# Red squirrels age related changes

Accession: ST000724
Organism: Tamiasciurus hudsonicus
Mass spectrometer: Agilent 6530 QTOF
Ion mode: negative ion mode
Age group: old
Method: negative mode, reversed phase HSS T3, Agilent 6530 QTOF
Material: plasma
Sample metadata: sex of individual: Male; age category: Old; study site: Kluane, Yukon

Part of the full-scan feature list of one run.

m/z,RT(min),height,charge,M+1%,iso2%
208.977,1.08,4.8e3,-,-,-
125.018,1.08,4.0e3,-,-,-
114.997,1.08,3.9e3,-,-,-
216.909,1.08,3.3e3,-,-,-
129.021,1.10,5.7e3,-,-,-
203.050,1.10,1.9e3,-,-,-
145.059,1.10,1.8e3,-,-,-
331.027,1.10,2.2e3,-,-,-
171.008,1.11,8.3e3,1,8,-
203.017,1.11,2.2e3,-,-,-
229.032,1.11,1.9e3,-,-,-
176.974,1.11,1.8e3,-,-,-
174.978,1.12,4.9e3,-,-,-
236.968,1.12,4.3e3,-,-,-
73.030,1.12,3.2e3,-,-,-
185.007,1.12,2.2e3,-,-,-
167.005,1.15,3.8e3,1,11,-
164.947,1.15,4.4e3,-,-,-
207.049,1.15,2.5e3,1,19,-
292.078,1.15,1.8e3,-,-,-
195.810,1.16,6.2e3,-,-,-
199.804,1.16,3.6e3,-,-,-
197.807,1.17,7.6e3,-,-,-
167.002,1.18,4.6e3,1,10,-
160.841,1.18,2.6e3,-,-,-
162.838,1.18,2.5e3,-,-,-
137.035,1.19,4.3e3,-,-,-
308.097,1.21,4.1e3,1,19,23
288.877,1.21,4.1e3,1,7,91
247.984,1.22,7.4e3,-,-,-
185.993,1.22,7.1e3,-,-,-
396.115,1.22,6.9e3,1,20,9
280.064,1.22,5.4e3,-,-,-
372.104,1.22,5.0e3,1,20,-
196.023,1.22,4.7e3,-,-,-
205.035,1.22,3.7e3,-,-,-
257.077,1.22,2.4e3,-,-,-
187.011,1.22,1.9e3,-,-,-
418.098,1.23,2.9e3,-,-,-
164.012,1.23,2.9e3,-,-,-
331.090,1.23,1.9e3,-,-,-
302.050,1.23,1.7e3,-,-,-
193.017,1.25,4.5e3,-,-,-
248.995,1.26,3.5e3,1,30,-
130.050,1.27,1.1e4,-,-,-
115.002,1.27,7.3e3,-,-,-
73.030,1.27,4.3e3,-,-,-
306.046,1.27,1.8e3,-,-,-
219.015,1.28,2.6e3,-,-,-
231.097,1.28,2.3e3,-,-,-
270.975,1.29,4.3e3,-,-,-
118.943,1.29,3.1e3,-,-,-
419.106,1.29,3.1e3,1,34,13
190.070,1.29,2.7e3,-,-,-
219.020,1.29,2.0e3,-,-,-
125.021,1.30,3.9e3,-,-,-
118.941,1.30,3.3e3,-,-,-
57.035,1.30,2.4e3,-,-,-
155.014,1.30,2.4e3,-,-,-
441.085,1.30,4.2e3,-,-,-
137.056,1.30,3.7e3,-,-,-
160.061,1.30,3.3e3,-,-,-
163.059,1.30,2.3e3,-,-,-
207.051,1.30,2.0e3,-,-,-
202.049,1.31,3.5e3,-,-,-
111.019,1.31,3.1e3,-,-,-
159.030,1.31,2.8e3,-,-,-
147.026,1.31,2.0e3,-,-,-
395.094,1.31,1.9e3,-,-,-
203.054,1.32,2.2e3,-,-,-
218.042,1.32,2.1e3,-,-,-
248.053,1.33,6.8e3,-,-,-
188.056,1.33,5.5e3,-,-,-
405.107,1.33,2.4e3,1,24,-
238.024,1.34,8.6e3,-,-,-
216.042,1.34,6.0e3,-,-,-
300.016,1.34,4.7e3,-,-,-
360.129,1.34,3.6e3,-,-,-
240.023,1.34,3.0e3,-,-,-
239.024,1.34,2.2e3,-,-,-
407.083,1.35,2.8e3,-,-,-
285.062,1.35,2.7e3,-,-,-
528.088,1.35,2.2e3,1,28,42
320.072,1.35,2.0e3,-,-,-
205.036,1.35,9.8e3,-,-,-
470.129,1.35,4.3e3,1,30,-
361.090,1.35,4.0e3,1,26,-
385.102,1.35,3.3e3,-,-,-
174.977,1.35,2.4e3,-,-,-
163.056,1.35,2.1e3,-,-,-
209.013,1.36,5.9e3,-,-,-
175.024,1.37,2.4e3,-,-,-
136.991,1.37,1.7e3,-,-,-
341.030,1.38,4.7e3,-,-,-
139.015,1.38,3.1e3,-,-,-
379.090,1.38,2.4e3,-,-,-
289.065,1.39,1.0e4,1,14,-
283.103,1.39,9.3e3,-,-,-
511.143,1.39,5.4e3,1,26,-
611.144,1.40,1.1e4,1,22,15
